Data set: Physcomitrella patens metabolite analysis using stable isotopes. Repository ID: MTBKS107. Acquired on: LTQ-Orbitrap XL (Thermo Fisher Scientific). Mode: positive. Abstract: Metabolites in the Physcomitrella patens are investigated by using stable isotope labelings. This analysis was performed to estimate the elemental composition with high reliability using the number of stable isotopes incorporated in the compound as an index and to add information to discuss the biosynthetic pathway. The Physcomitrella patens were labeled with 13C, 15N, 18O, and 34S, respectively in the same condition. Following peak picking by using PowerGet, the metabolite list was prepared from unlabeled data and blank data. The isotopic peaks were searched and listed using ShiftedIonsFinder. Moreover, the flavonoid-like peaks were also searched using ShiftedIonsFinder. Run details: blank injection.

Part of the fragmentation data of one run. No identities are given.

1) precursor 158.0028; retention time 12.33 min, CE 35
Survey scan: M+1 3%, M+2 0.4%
117.0129  10000 / 107.0546  3013

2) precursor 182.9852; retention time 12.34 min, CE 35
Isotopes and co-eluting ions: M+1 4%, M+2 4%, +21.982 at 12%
142.0112  10000

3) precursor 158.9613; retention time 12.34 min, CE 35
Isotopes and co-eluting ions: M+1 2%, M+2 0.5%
129.0217  682 / 118.0246  830 / 117.0507  6265 / 114.9516  1853 / 107.0542  1759 / 101.0515  317 / 97.0383  10000

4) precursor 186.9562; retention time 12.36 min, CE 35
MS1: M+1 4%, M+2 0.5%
163.9011  964 / 145.9920  10000 / 143.0179  2457 / 141.0362  368 / 128.9892  812 / 125.1111  2520 / 114.9934  3040 / 97.0538  1755

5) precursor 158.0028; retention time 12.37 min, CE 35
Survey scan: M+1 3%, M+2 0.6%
117.0278  10000 / 107.0478  3083

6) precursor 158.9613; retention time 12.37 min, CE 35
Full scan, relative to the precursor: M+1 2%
129.0271  671 / 118.0719  771 / 117.0284  5059 / 115.1307  1726 / 107.0653  1523 / 97.0711  10000

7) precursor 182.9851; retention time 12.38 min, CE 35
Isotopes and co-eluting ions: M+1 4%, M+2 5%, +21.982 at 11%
141.9926  10000

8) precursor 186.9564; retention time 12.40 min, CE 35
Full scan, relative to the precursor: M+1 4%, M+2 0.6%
163.9985  1007 / 145.9917  10000 / 143.0167  2198 / 141.0475  353 / 129.0103  911 / 125.0171  2457 / 115.0260  2961 / 97.0455  1620

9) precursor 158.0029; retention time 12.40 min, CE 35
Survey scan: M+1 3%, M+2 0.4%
117.0044  10000 / 107.0076  3167

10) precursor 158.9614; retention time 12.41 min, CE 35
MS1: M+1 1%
128.9911  748 / 118.0092  814 / 117.0535  6250 / 114.9602  1902 / 107.0607  1930 / 97.0266  10000

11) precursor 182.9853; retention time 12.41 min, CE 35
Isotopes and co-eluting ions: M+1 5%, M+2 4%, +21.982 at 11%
141.9576  10000

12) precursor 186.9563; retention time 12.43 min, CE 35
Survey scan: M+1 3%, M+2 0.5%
163.9836  922 / 146.0550  10000 / 143.0828  2285 / 141.0569  407 / 129.1045  900 / 124.9936  2451 / 115.0200  3149 / 97.0690  1865

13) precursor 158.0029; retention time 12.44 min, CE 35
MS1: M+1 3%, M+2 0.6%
117.0887  10000 / 107.0453  3059

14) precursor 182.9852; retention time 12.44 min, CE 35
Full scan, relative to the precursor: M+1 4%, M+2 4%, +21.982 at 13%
141.9755  10000

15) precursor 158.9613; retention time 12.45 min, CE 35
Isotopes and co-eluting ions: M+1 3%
129.0106  741 / 117.9949  854 / 117.0573  6738 / 115.0079  1777 / 107.0469  2142 / 97.0733  10000

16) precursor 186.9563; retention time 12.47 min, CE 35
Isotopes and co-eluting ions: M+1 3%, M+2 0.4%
163.9608  903 / 146.0111  10000 / 143.0395  2253 / 140.9986  300 / 129.0954  942 / 125.0190  2479 / 115.0041  3035 / 97.0380  1625

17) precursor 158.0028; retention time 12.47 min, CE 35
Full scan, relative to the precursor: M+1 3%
117.0524  10000 / 107.0735  3186

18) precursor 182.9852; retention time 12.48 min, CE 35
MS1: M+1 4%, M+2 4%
142.1338  10000

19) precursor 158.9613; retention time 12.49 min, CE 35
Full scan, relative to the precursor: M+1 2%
128.9623  711 / 118.0281  818 / 117.0189  6660 / 115.0171  1653 / 97.0557  10000

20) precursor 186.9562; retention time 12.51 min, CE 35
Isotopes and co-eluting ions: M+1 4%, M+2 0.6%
163.8845  935 / 145.9536  10000 / 142.9228  2490 / 141.0510  354 / 128.9629  940 / 125.0243  2590 / 115.0188  2881 / 97.0765  1688

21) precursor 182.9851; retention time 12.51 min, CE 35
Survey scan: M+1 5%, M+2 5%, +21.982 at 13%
141.9399  10000

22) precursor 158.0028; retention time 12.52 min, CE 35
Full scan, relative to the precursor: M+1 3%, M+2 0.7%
117.0519  10000 / 107.0694  3264

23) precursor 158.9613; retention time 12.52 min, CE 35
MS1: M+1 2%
129.0253  679 / 118.0354  869 / 117.0297  4990 / 114.9610  1936 / 107.0729  1500 / 97.0542  10000

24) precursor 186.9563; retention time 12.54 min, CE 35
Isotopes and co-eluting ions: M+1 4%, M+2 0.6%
163.9547  1003 / 145.9826  10000 / 142.9919  2478 / 141.0815  398 / 129.0662  848 / 125.1335  2588 / 115.0996  3145 / 97.0784  1671

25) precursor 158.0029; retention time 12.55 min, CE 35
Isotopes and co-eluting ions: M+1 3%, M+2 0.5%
117.0358  10000 / 107.0460  3118

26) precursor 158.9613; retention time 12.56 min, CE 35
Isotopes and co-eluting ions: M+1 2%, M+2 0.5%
129.0440  783 / 118.0453  927 / 117.0151  5234 / 115.1491  1703 / 107.0527  1410 / 100.9985  321 / 97.0559  10000

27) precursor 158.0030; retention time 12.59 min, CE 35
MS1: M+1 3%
117.0400  10000 / 107.1076  3127

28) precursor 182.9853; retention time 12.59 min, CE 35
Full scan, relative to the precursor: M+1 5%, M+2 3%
141.9902  10000

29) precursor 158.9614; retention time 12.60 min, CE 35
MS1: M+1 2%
128.9819  742 / 118.0528  875 / 116.9904  6279 / 115.0161  1864 / 107.0762  1895 / 100.9970  327 / 96.9867  10000

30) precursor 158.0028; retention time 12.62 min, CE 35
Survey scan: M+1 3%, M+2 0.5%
117.0521  10000 / 107.0548  2966

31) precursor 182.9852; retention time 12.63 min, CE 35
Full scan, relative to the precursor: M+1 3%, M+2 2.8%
142.0198  10000

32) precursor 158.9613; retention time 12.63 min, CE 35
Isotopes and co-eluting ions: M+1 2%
129.0138  707 / 118.0236  834 / 117.0130  6387 / 115.0448  1539 / 107.0696  1875 / 97.0375  10000

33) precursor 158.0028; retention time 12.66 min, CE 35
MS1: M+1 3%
117.0331  10000 / 107.0538  3076

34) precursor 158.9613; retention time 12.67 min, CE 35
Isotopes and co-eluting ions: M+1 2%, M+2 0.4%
129.0116  660 / 118.1185  796 / 117.0203  3892 / 115.0596  1758 / 106.9990  1095 / 97.0571  10000

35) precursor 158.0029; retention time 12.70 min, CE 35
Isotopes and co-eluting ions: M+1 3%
117.0445  10000 / 107.0219  3025

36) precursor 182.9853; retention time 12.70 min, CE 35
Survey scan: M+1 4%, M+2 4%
141.9871  10000 / 139.0480  319

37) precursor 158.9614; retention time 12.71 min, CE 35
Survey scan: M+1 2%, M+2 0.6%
128.9898  670 / 118.0536  874 / 117.0297  5703 / 114.9860  1824 / 107.0626  1705 / 97.0918  10000

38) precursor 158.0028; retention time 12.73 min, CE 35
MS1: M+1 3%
117.0516  10000 / 107.0570  3110

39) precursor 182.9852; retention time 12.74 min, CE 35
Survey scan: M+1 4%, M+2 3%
142.0120  10000

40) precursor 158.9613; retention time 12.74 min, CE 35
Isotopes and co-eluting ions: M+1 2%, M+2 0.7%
128.9460  696 / 118.0313  825 / 117.0124  3708 / 115.0446  1725 / 107.0576  1077 / 97.0460  10000

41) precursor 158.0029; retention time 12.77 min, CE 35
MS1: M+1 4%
117.0171  10000 / 107.0334  2976

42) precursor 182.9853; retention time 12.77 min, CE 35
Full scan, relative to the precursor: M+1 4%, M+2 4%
142.0241  10000

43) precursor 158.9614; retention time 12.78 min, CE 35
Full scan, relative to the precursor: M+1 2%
129.0835  671 / 118.0257  755 / 117.0295  5005 / 115.0371  1748 / 107.0651  1552 / 97.0438  10000

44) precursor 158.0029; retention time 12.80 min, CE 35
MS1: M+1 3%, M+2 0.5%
117.0427  10000 / 107.0751  2925

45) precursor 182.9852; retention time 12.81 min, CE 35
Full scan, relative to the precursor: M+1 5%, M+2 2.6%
142.0140  10000

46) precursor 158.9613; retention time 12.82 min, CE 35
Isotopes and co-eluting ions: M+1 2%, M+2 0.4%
129.0125  677 / 118.0221  860 / 117.0234  5903 / 115.0591  1757 / 107.0148  1639 / 101.0961  304 / 97.0744  10000

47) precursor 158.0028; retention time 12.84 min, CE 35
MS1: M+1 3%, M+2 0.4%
117.0214  10000 / 107.0290  2959

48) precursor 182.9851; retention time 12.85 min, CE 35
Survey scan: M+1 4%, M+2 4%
142.0075  10000

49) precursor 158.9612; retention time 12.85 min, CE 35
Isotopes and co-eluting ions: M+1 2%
128.9732  692 / 118.0228  948 / 117.0212  3845 / 115.0338  1759 / 107.0472  1177 / 97.0188  10000

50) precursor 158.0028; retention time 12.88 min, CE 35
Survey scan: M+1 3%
117.0234  10000 / 107.0480  3076

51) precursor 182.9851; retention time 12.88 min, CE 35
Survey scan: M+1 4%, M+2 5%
141.9887  10000 / 139.1264  306

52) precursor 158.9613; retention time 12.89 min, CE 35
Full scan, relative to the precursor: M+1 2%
129.0552  714 / 118.0349  920 / 117.0591  6450 / 115.0533  1801 / 107.0479  1948 / 97.0721  10000

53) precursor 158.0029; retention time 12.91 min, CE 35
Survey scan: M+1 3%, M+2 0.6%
117.0608  10000 / 107.0367  3018

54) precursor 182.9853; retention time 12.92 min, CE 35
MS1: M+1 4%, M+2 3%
142.0098  10000 / 139.0570  302

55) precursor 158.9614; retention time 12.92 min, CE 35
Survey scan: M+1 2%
129.0172  692 / 118.0119  829 / 117.0795  5547 / 115.0132  1716 / 107.0703  1691 / 101.0344  325 / 97.0899  10000

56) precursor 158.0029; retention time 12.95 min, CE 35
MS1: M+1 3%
117.0191  10000 / 107.0645  3062

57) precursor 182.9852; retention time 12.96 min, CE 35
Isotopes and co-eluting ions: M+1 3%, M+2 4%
141.9742  10000 / 139.0462  317

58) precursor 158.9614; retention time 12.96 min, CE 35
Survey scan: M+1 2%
128.9774  740 / 118.0429  945 / 117.0575  5479 / 114.9808  1975 / 107.0522  1641 / 97.0788  10000

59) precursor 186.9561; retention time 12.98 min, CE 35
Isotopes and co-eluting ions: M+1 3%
163.9896  953 / 145.9534  10000 / 142.9896  2466 / 129.0064  861 / 125.0050  2505 / 115.0301  3035 / 97.0508  1658

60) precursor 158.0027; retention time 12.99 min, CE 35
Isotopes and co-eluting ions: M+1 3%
117.0421  10000 / 107.0384  3074

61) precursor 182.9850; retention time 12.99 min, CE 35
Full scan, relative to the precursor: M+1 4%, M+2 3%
141.9870  10000

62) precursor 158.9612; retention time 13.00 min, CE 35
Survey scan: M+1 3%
128.9790  836 / 118.0283  808 / 117.0285  4028 / 115.0275  2007 / 107.0402  1195 / 101.0325  321 / 97.0516  10000

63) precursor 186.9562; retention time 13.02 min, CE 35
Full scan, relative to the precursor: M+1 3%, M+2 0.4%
163.8835  993 / 145.9717  10000 / 142.9309  2487 / 129.0194  898 / 125.0228  2457 / 115.0363  3035 / 97.0464  1599

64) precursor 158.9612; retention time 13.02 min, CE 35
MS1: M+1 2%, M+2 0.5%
129.0069  731 / 118.0341  783 / 117.0153  5708 / 115.0514  1750 / 107.0391  1771 / 101.0664  309 / 97.0429  10000

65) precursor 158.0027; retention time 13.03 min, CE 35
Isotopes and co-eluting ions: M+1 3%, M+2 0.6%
117.0299  10000 / 107.0409  3057

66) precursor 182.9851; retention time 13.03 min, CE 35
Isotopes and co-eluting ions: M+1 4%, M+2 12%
141.9684  10000

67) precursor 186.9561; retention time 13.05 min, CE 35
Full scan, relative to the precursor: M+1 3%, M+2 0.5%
163.8998  1070 / 145.9574  10000 / 143.0096  2162 / 128.9903  921 / 125.0911  2343 / 115.0320  3005 / 97.0210  1643

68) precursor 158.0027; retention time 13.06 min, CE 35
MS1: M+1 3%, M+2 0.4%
117.0083  10000 / 107.0648  3184

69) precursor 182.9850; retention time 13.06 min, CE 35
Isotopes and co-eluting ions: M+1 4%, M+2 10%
141.9998  10000 / 139.0529  317

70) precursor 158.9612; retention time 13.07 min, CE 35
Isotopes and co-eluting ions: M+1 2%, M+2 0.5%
129.0875  713 / 118.0874  862 / 117.0324  6895 / 114.9679  2007 / 107.0517  1909 / 97.0603  10000

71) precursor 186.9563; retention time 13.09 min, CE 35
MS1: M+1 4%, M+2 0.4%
163.8896  1045 / 145.9751  10000 / 142.9793  2351 / 129.0154  957 / 124.9895  2524 / 115.0507  2981 / 97.0589  1770

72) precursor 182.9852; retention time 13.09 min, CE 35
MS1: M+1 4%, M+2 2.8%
142.0212  10000

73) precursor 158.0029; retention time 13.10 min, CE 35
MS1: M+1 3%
117.0413  10000 / 107.0762  3313

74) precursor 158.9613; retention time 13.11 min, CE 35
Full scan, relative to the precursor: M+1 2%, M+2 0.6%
128.9895  681 / 118.0354  802 / 117.0414  7095 / 114.9476  1819 / 107.0550  1958 / 97.0259  10000

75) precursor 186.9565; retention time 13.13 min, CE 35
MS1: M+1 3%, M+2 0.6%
163.8936  959 / 145.9901  10000 / 142.9968  2269 / 129.1178  854 / 124.9957  2539 / 115.1013  2881 / 97.0380  1733

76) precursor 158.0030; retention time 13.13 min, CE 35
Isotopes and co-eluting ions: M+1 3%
117.0596  10000 / 107.0844  2925

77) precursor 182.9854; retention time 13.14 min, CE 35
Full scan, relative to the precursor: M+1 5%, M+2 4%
142.1136  10000

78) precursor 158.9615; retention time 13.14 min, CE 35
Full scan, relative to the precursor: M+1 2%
129.0947  713 / 118.0251  889 / 116.9873  5688 / 115.0477  1558 / 107.0531  1707 / 97.0289  10000

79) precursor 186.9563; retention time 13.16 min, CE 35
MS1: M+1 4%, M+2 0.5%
163.9742  938 / 145.9665  10000 / 143.0075  2286 / 129.0024  962 / 125.0178  2517 / 115.0064  3066 / 97.0425  1702

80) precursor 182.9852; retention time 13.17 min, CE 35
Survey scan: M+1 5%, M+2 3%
142.0070  10000

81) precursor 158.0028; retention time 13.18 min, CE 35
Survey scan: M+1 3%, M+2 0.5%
117.0896  10000 / 107.0390  3000

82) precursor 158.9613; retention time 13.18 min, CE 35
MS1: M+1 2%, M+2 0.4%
128.9988  635 / 118.0300  1011 / 117.0262  5337 / 115.0309  1899 / 107.0153  1555 / 101.0462  311 / 97.0569  10000

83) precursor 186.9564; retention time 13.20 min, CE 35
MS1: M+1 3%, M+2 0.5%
164.0155  892 / 146.0128  10000 / 143.1113  2281 / 129.0181  829 / 125.0151  2336 / 115.0126  2859 / 97.0597  1627

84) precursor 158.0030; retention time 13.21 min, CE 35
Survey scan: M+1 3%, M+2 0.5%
117.0857  10000 / 107.0645  3096

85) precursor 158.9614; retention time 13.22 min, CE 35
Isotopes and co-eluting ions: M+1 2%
129.0405  726 / 117.9928  930 / 116.9961  4871 / 115.0150  1786 / 107.0211  1450 / 101.0280  319 / 97.0426  10000

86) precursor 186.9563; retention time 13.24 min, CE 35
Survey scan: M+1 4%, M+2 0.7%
164.0276  875 / 145.9608  10000 / 142.9248  2352 / 129.0673  898 / 125.0380  2443 / 115.0076  2869 / 97.0913  1719

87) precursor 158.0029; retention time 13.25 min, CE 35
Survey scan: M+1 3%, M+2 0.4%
117.0177  10000 / 107.0374  2991

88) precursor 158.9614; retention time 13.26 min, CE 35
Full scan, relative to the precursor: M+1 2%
129.0593  706 / 118.0418  897 / 117.0355  4792 / 115.0598  1642 / 107.0229  1442 / 97.0636  10000

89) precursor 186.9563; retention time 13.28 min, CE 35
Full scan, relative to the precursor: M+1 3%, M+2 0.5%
163.9650  980 / 145.9353  10000 / 143.0337  2151 / 129.0480  801 / 125.0220  2383 / 114.9861  3115 / 97.0112  1764

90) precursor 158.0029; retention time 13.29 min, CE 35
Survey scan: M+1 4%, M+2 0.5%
117.0564  10000 / 107.0803  3171

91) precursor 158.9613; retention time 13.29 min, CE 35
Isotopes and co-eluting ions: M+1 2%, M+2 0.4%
128.9956  775 / 118.0274  931 / 117.0639  5732 / 115.0299  1869 / 107.0444  1675 / 100.9638  319 / 97.0587  10000

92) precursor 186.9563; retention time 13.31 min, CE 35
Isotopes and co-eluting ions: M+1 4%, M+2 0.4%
163.9314  989 / 145.9537  10000 / 143.0145  2157 / 129.0123  934 / 125.0170  2360 / 115.0293  3132 / 97.0473  1694

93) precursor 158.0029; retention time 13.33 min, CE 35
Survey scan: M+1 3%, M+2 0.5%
117.0173  10000 / 107.0451  3103

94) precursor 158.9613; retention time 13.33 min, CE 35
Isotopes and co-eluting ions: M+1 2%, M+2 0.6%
129.0974  795 / 118.0119  844 / 117.0095  4719 / 115.1237  1818 / 107.0479  1393 / 101.1033  307 / 97.0149  10000

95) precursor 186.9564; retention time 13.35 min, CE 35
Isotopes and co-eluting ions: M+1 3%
163.8846  941 / 145.9652  10000 / 142.9984  2097 / 128.9993  880 / 125.0206  2312 / 115.0122  3162 / 97.0498  1577

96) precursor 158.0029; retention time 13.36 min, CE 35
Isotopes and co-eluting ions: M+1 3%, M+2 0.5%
117.0125  10000 / 107.0318  3064

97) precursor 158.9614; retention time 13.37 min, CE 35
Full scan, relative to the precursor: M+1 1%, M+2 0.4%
128.9687  739 / 118.1081  858 / 117.0595  4482 / 114.9786  2080 / 107.0350  1431 / 97.0130  10000

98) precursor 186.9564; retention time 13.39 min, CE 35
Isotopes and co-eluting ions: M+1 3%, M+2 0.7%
163.8862  1037 / 145.9964  10000 / 143.0160  2264 / 129.0082  867 / 125.0108  2505 / 114.9970  3054 / 97.0445  1688

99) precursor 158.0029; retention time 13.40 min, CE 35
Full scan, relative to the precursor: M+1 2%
117.0750  10000 / 107.0502  2915

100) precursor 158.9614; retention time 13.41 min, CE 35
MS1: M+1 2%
129.0116  834 / 118.0418  901 / 117.0097  5454 / 115.0281  1797 / 107.0532  1661 / 100.9763  301 / 97.0529  10000
